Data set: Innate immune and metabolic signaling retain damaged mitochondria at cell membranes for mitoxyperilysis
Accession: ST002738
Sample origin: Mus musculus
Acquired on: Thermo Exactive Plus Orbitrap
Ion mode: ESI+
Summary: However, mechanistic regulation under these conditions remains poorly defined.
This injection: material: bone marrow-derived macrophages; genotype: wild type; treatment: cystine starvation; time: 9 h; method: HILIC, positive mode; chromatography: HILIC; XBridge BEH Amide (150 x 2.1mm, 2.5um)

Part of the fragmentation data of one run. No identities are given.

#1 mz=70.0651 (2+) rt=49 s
```
53.002|1
53.039|1
55.042|4
68.050|5
70.065|100
```

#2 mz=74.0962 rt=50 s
```
74.096|100
```

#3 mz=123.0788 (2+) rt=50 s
```
82.052|100
123.079|6
```

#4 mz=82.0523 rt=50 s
```
54.034|20
55.037|59
67.029|15
82.053|100
```

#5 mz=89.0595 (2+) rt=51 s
```
53.127|4
53.906|4
62.313|4
63.623|4
68.027|4
71.068|11
72.044|21
73.761|4
76.375|4
77.678|4
78.034|4
79.216|4
89.060|100
91.622|20
96.722|4
97.560|4
109.193|5
```

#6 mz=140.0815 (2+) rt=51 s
```
57.045|6
58.029|100
98.071|49
99.055|45
122.071|27
140.082|44
```

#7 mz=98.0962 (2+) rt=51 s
```
54.034|12
55.055|3
56.050|14
57.045|15
69.057|3
70.065|26
71.060|2
79.054|3
81.045|46
81.070|7
98.096|100
```

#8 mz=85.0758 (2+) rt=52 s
```
68.050|23
85.076|100
```

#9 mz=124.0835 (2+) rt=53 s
```
82.052|1
83.024|1
83.056|1
83.060|5
124.087|100
```

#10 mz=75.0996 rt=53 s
```
58.029|1
75.100|100
```

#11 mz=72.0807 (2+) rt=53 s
```
54.034|1
55.042|4
55.054|1
72.081|100
```

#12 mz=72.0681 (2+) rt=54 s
```
54.034|25
55.042|100
55.055|38
57.057|19
```

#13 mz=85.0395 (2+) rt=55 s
```
85.040|100
85.076|2
```

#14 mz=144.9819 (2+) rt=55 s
```
58.065|8
62.929|13
100.112|15
103.955|5
121.966|100
```

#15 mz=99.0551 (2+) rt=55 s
```
54.034|2
55.037|2
56.050|9
57.045|20
57.053|4
57.058|4
58.029|32
58.053|5
58.065|2
70.065|4
71.060|11
71.062|1
71.069|9
72.044|25
81.070|5
82.048|15
82.065|4
82.073|2
99.055|100
```

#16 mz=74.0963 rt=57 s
```
74.096|100
```

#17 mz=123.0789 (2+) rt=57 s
```
82.052|100
123.079|5
```

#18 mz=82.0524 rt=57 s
```
54.034|35
55.037|73
67.029|9
76.097|5
82.053|100
```

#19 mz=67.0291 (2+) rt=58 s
```
67.029|100
67.054|1
```

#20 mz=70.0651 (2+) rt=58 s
```
53.002|1
53.039|1
55.042|4
68.050|5
70.065|100
```

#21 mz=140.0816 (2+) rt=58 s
```
57.045|7
58.029|100
98.071|57
99.055|45
99.100|6
112.095|5
122.071|28
140.082|45
```

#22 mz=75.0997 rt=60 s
```
58.029|1
75.100|100
```

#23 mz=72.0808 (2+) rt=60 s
```
55.042|2
55.055|1
57.058|1
72.081|100
```

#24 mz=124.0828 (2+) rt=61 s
```
82.052|22
83.024|18
83.056|29
83.060|100
```

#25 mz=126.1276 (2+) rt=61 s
```
55.055|2
56.050|5
58.065|1
59.061|4
68.049|1
70.065|3
72.081|3
81.045|3
81.070|2
82.065|2
84.056|1
84.068|1
84.081|5
85.040|3
85.076|3
96.068|1
96.081|3
97.089|4
98.096|3
109.076|6
126.128|100
```

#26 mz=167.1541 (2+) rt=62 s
```
70.065|2
72.081|4
96.081|9
98.096|3
122.096|11
124.112|6
125.082|45
125.107|2
150.128|12
167.154|100
```

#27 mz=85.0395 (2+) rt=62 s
```
85.040|100
85.076|2
```

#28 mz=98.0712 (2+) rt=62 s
```
54.034|16
55.055|3
56.050|18
57.045|23
69.057|4
70.065|34
71.060|3
79.054|4
81.045|68
81.070|9
98.071|100
```

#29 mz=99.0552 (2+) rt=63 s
```
54.034|3
55.038|3
56.050|7
57.045|19
57.058|8
58.029|29
58.048|4
58.053|10
58.065|4
59.061|3
70.065|2
71.049|2
71.060|8
71.068|3
72.044|28
81.045|3
81.070|3
82.042|3
82.048|19
82.065|4
84.056|3
99.055|100
```

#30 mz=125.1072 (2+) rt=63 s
```
55.055|1
56.050|1
70.065|1
82.065|2
83.060|6
84.055|1
84.064|4
84.081|15
97.076|3
108.081|2
110.084|1
125.107|100
```

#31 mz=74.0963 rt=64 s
```
74.096|100
```

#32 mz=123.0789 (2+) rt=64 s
```
82.053|100
123.079|6
```

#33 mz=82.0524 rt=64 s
```
54.034|32
55.037|31
56.970|17
82.053|100
```

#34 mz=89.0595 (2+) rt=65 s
```
55.863|2
58.029|6
59.922|3
61.883|3
62.542|3
66.138|3
69.259|3
71.069|16
72.044|14
72.052|3
89.060|100
100.632|3
101.448|3
```

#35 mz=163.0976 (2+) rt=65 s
```
54.034|100
55.054|6
57.070|22
81.045|72
89.060|22
101.096|5
107.070|5
122.071|59
163.098|31
```

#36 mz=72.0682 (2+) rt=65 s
```
55.042|100
55.055|51
```

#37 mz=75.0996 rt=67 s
```
57.045|1
58.029|1
75.100|100
```

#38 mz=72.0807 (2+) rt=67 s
```
54.034|1
55.042|5
55.055|1
72.081|100
```

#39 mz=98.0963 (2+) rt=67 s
```
54.034|24
56.037|4
56.050|8
57.045|33
70.065|15
71.060|5
81.045|100
98.096|56
```

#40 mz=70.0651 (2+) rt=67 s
```
53.003|1
53.039|1
55.042|4
68.050|5
70.065|100
```

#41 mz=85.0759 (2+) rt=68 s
```
85.040|100
85.076|1
```

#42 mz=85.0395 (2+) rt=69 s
```
85.040|100
85.076|2
```

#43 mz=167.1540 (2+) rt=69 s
```
70.065|2
72.081|3
96.081|9
98.096|3
122.096|11
124.112|7
125.082|42
125.107|2
150.128|12
167.154|100
```

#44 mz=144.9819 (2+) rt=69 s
```
57.070|4
58.065|7
62.929|12
89.060|5
100.112|14
103.955|4
121.966|100
```

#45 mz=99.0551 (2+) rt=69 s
```
54.034|3
55.037|4
56.050|4
57.045|15
57.058|7
58.029|28
58.053|9
58.065|4
59.061|3
71.060|8
71.068|3
72.044|28
81.045|3
81.070|4
82.048|16
82.065|3
84.056|2
99.055|100
```

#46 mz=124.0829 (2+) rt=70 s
```
83.056|27
83.060|100
```

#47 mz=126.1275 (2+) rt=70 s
```
55.055|2
56.050|7
58.065|2
59.061|8
67.029|1
68.050|2
70.065|4
72.081|3
81.045|8
81.070|2
82.065|2
84.056|2
84.068|1
84.081|5
85.040|7
85.076|5
96.068|1
96.081|4
97.089|3
98.096|3
109.076|11
126.128|100
```

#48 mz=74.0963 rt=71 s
```
74.060|1
74.096|100
```

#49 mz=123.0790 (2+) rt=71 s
```
82.053|100
123.079|6
```

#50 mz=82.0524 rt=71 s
```
54.034|22
55.037|67
67.029|15
82.053|100
```

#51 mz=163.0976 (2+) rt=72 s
```
54.034|100
55.055|7
57.070|24
81.045|74
89.060|21
122.071|61
136.087|4
140.082|6
163.098|30
```

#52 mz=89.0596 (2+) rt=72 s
```
51.789|3
53.041|2
53.216|3
55.308|2
56.246|2
56.699|3
71.069|8
72.044|22
72.931|3
79.017|3
79.665|2
81.533|3
84.577|3
86.226|3
89.060|100
91.623|3
```

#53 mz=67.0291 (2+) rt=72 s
```
67.029|100
67.054|1
```

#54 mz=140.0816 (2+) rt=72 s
```
57.045|7
58.029|100
81.021|7
98.071|60
99.055|44
122.071|30
140.082|51
```

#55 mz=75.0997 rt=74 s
```
57.045|1
58.029|1
75.100|100
```

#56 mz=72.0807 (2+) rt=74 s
```
55.042|1
55.055|1
72.081|100
```

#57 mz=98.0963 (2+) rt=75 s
```
54.034|18
56.050|14
57.021|3
57.045|24
69.057|4
70.065|26
71.060|3
81.045|75
81.070|6
98.096|100
```

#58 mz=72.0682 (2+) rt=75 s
```
54.034|11
55.042|46
55.055|12
72.068|100
```

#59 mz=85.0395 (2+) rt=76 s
```
85.040|100
85.076|1
```

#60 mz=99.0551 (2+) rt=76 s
```
54.034|3
55.037|4
56.050|6
57.045|19
57.058|5
58.029|31
58.053|9
58.065|3
71.049|1
71.060|6
71.068|3
72.044|27
81.045|3
81.070|2
82.042|3
82.048|18
82.065|4
84.056|3
99.055|100
```

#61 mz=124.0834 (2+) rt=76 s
```
82.053|1
83.056|1
83.060|5
124.087|100
```

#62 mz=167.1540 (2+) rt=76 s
```
96.081|4
122.096|5
125.082|100
150.128|5
167.154|50
```

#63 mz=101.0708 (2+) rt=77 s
```
55.055|7
57.070|26
59.061|100
60.045|11
101.071|13
```
